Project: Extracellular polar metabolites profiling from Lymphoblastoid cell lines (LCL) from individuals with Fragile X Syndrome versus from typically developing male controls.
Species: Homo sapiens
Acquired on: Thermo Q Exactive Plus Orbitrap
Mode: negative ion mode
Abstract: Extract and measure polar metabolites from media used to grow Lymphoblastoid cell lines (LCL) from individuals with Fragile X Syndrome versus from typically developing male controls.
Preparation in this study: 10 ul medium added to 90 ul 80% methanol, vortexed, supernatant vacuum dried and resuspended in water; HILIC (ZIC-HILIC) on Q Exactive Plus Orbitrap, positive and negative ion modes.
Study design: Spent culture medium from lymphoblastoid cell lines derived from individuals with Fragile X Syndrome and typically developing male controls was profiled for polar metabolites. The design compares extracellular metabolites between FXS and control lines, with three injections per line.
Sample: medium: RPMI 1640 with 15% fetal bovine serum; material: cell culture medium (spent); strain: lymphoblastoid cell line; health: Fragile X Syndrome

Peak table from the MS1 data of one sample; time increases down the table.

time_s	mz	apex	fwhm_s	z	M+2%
200	137.054	4.7e4	17	-	-
200	162.892	4.6e4	28	-	-
202	100.998	6.4e4	9	-	-
202	215.104	5.6e4	14	-	-
202	148.070	5.0e4	9	-	-
203	117.054	3.5e5	33	-	-
203	204.981	2.9e5	12	-	-
203	117.020	2.4e5	16	-	-
203	146.046	9.1e4	32	-	-
203	215.068	7.2e4	12	-	-
203	131.060	6.4e4	13	-	-
203	152.082	6.2e4	16	-	-
203	142.050	6.2e4	28	-	-
203	256.095	5.1e4	4	-	-
205	176.038	1.5e5	19	-	-
206	328.152	1.4e5	29	1	-
206	158.081	4.7e4	9	-	-
207	379.143	5.8e4	32	-	-
207	239.997	5.3e4	10	-	-
207	71.012	4.8e4	9	-	-
209	139.075	8.5e4	15	-	-
209	116.070	5.6e4	33	-	-
210	158.126	4.7e4	6	-	-
212	144.066	1.4e5	23	-	-
212	167.978	1.3e5	13	-	-
212	189.067	1.1e5	32	-	-
213	233.012	8.9e4	10	-	-
213	134.912	4.7e4	17	-	-
215	267.091	1.2e5	30	-	-
215	176.071	5.3e4	17	-	-
215	113.023	5.2e4	12	-	-
215	176.065	4.8e4	10	-	-
216	219.088	7.7e4	43	-	-
216	189.089	6.7e4	9	-	-
216	170.071	5.3e4	9	-	-
216	208.062	5.0e4	7	-	-
216	192.088	5.0e4	13	-	-
216	206.068	4.9e4	10	-	-
216	168.077	4.6e4	10	-	-
218	148.070	5.1e4	7	-	-
219	203.001	1.3e5	13	-	-
219	227.997	1.2e5	13	1	-
221	87.044	3.5e5	29	-	-
221	104.024	1.6e5	7	-	-
221	140.045	1.6e5	15	-	-
221	115.014	1.4e5	7	-	-
221	97.003	1.4e5	10	-	-
221	76.987	1.2e5	7	-	-
221	100.998	1.1e5	15	-	-
221	106.043	9.7e4	16	-	-
221	136.998	9.6e4	59	-	-
221	84.019	9.4e4	7	-	-
221	126.030	8.7e4	46	-	-
221	141.029	8.4e4	45	-	-
221	106.036	8.1e4	17	-	-
221	168.041	7.5e4	20	-	-
221	197.057	7.4e4	35	-	-
221	93.044	7.4e4	51	-	-
221	176.093	7.0e4	16	-	-
221	112.003	6.8e4	19	-	-
221	112.998	6.6e4	126	-	-
221	164.065	6.5e4	23	-	-
221	154.025	6.5e4	6	-	-
221	96.019	6.5e4	6	-	-
221	121.003	6.5e4	13	-	-
221	188.082	5.9e4	7	-	-
221	127.014	5.8e4	33	-	-
221	122.054	5.8e4	12	-	-
221	149.071	5.8e4	23	-	-
221	92.928	5.6e4	42	-	-
221	72.008	5.3e4	27	-	-
221	72.992	5.1e4	7	-	-
221	217.109	5.0e4	20	-	-
221	182.056	4.9e4	9	-	-
221	84.044	4.9e4	7	-	-
221	107.039	4.7e4	6	-	-
222	213.185	7.4e4	25	-	-
222	147.075	4.9e4	9	-	-
223	255.992	6.9e4	12	-	-
223	94.037	6.5e4	43	-	-
225	194.045	3.0e5	14	-	-
225	133.991	9.3e4	16	-	-
225	193.061	6.8e4	19	-	-
225	178.046	6.2e4	16	-	-
226	190.081	5.2e4	12	-	-
228	152.001	1.4e5	13	-	-
228	122.054	8.5e4	17	-	-
228	179.093	6.1e4	17	-	-
228	201.041	5.6e4	12	-	-
228	195.067	5.5e4	30	-	-
228	173.065	4.8e4	13	-	-
229	267.992	1.3e5	13	-	-
229	179.057	1.2e5	58	-	-
229	135.038	7.7e4	26	-	-
229	167.057	7.2e4	46	-	-
229	120.032	7.0e4	12	-	-
229	123.044	6.9e4	13	-	-
229	121.003	6.7e4	23	-	-
229	124.039	6.5e4	13	-	-
229	199.081	6.5e4	7	-	-
